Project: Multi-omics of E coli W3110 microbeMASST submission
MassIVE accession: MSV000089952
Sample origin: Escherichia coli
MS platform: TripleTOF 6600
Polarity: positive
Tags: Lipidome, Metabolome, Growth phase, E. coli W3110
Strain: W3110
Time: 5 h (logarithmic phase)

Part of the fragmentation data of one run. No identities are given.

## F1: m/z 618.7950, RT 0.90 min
strong (>30%): 480.7586 526.7612 549.7507 572.7296 572.7600
medium (5-30%): 122.9238 504.7341 550.7494 595.7496 595.7766

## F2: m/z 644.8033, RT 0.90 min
strong (>30%): 528.7765 546.7887 552.7491 598.7574
medium (5-30%): 510.7679 518.7520 575.7583 598.7084 608.7431 626.7555

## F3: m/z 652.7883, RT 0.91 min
strong (>30%): 606.7341 606.7678
medium (5-30%): 538.7825 560.7637 583.7502 588.7206
weak (<5%): 470.7970 560.7090 560.7353 629.6967

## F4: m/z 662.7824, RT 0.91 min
strong (>30%): 570.7307 616.7739
medium (5-30%): 480.8027 502.7443 502.7869 548.7884 570.7729 616.6996
weak (<5%): 598.6862 662.7814

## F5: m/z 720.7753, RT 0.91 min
strong (>30%): 628.7086 674.7169
medium (5-30%): 524.8082 606.7676 622.7875 638.6786 682.7313 684.6584 702.6677
weak (<5%): 651.7284

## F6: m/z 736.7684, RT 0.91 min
strong (>30%): 540.7838 638.7587 644.6882 690.6871 690.7294
medium (5-30%): 522.7737 667.6963 698.7004 700.6979 718.6450

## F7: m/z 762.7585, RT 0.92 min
strong (>30%): 716.6824 726.6879
medium (5-30%): 670.6774 670.7117 680.6517 690.6592 693.6323 693.6766 708.6754 739.6538

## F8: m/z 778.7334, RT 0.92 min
strong (>30%): 732.6850 742.6625
medium (5-30%): 680.7169 686.6635 696.6376 704.7037 709.6510 724.6475 729.7153 759.6908

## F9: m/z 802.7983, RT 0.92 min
strong (>30%): 686.6990 704.7061
medium (5-30%): 606.7447 655.7615 668.6844 710.7156 748.6569 753.6990 766.6667 784.6750

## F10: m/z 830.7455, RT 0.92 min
strong (>30%): 536.7764 634.7455 683.7224 732.7134 758.6302 781.7041 794.6809
medium (5-30%): 696.6685 738.6227 794.6124

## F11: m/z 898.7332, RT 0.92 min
strong (>30%): 653.7494 702.6937 702.7429 751.6888 800.6696 800.7273 824.6643 849.6603 849.6958
medium (5-30%): 701.7416

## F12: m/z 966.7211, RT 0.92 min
strong (>30%): 672.7121 770.6962 819.7005 868.6486 868.6740 917.6730
medium (5-30%): 574.8087 672.7574 721.7412 818.7087

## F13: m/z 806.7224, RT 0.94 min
strong (>30%): 218.9430 414.8967
medium (5-30%): 316.9199 512.8730 610.8499
weak (<5%): 120.9659 512.7901 708.8282

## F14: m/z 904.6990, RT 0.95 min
strong (>30%): 414.8978 610.8521
medium (5-30%): 218.9430 316.9217 512.8753 708.8291
weak (<5%): 806.8088

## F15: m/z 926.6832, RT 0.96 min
strong (>30%): 436.8787 534.8552 632.8324 730.8102
medium (5-30%): 338.9033 828.7902
weak (<5%): 240.9258 534.7741 632.7474 730.7327

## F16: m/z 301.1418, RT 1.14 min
strong (>30%): 283.0499 285.0475 301.1434
medium (5-30%): 269.0138
weak (<5%): 218.9315 264.9233 267.0231 282.8766

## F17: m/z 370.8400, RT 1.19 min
strong (>30%): 266.9991 355.0706
medium (5-30%): 73.0470 272.8622
weak (<5%): 281.0525 370.8351

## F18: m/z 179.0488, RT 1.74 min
strong (>30%): 101.9493 132.9890 142.9629 160.9841
medium (5-30%): 88.9809 98.9702 114.9583 116.9724 133.0077 161.0017

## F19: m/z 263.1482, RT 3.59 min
strong (>30%): 245.1000
medium (5-30%): 87.0431 123.0432 217.0734
weak (<5%): 85.1017 113.0636 143.0283 175.0965 199.0995 263.1513

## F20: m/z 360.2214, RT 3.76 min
strong (>30%): 87.0440 219.1232 307.1756 360.2228
medium (5-30%): 131.0698 175.0978 201.1136 342.2160
weak (<5%): 89.0582 263.1483

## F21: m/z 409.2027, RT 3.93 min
strong (>30%): 409.2047
medium (5-30%): 391.1377 391.1929
weak (<5%): 131.1638 261.0443 291.0538 345.0478 373.0457 391.1042 392.1646

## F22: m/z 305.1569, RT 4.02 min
strong (>30%): 305.1582
medium (5-30%): 287.1482
weak (<5%): 69.0710 112.1191 199.1659 200.1764 223.0580 259.0934 275.0290 287.1122

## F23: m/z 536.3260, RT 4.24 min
strong (>30%): 536.3262
medium (5-30%): 281.0520 415.0432 483.2808 503.1058 519.1413
weak (<5%): 307.1823 326.9713 371.2366 518.3275

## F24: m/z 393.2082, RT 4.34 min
strong (>30%): 393.2087
medium (5-30%): 375.2001
weak (<5%): 348.0721

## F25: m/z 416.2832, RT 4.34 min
strong (>30%): 355.2334
medium (5-30%): 133.0856 177.1113 327.2005 335.2077 353.2189 355.1988 399.2601 416.2830
weak (<5%): 399.2235

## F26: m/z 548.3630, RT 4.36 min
strong (>30%): 503.3078 548.3632
medium (5-30%): 469.2685 487.2734 487.2887 531.3397
weak (<5%): 133.0897 177.1148 459.2777 530.3215

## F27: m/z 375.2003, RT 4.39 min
strong (>30%): 375.1998
weak (<5%): 268.9962 270.9958 271.0804 329.2001 357.1189 357.1692 358.2448 359.0653 359.0810

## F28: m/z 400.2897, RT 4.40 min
strong (>30%): 355.2330 383.1902
medium (5-30%): 127.0752 133.0856 319.1932 321.1527 347.1719 365.1835 365.2176 400.2888

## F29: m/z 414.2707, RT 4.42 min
strong (>30%): 351.2031 369.2139 414.2703
medium (5-30%): 127.0756 133.0850 157.0864 263.1514 307.1719 333.1908 379.2350

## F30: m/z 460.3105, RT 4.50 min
strong (>30%): 379.2322 399.2599 443.2883 460.3055
medium (5-30%): 133.0857 173.1165 397.2384 407.2316 415.2487 443.2518
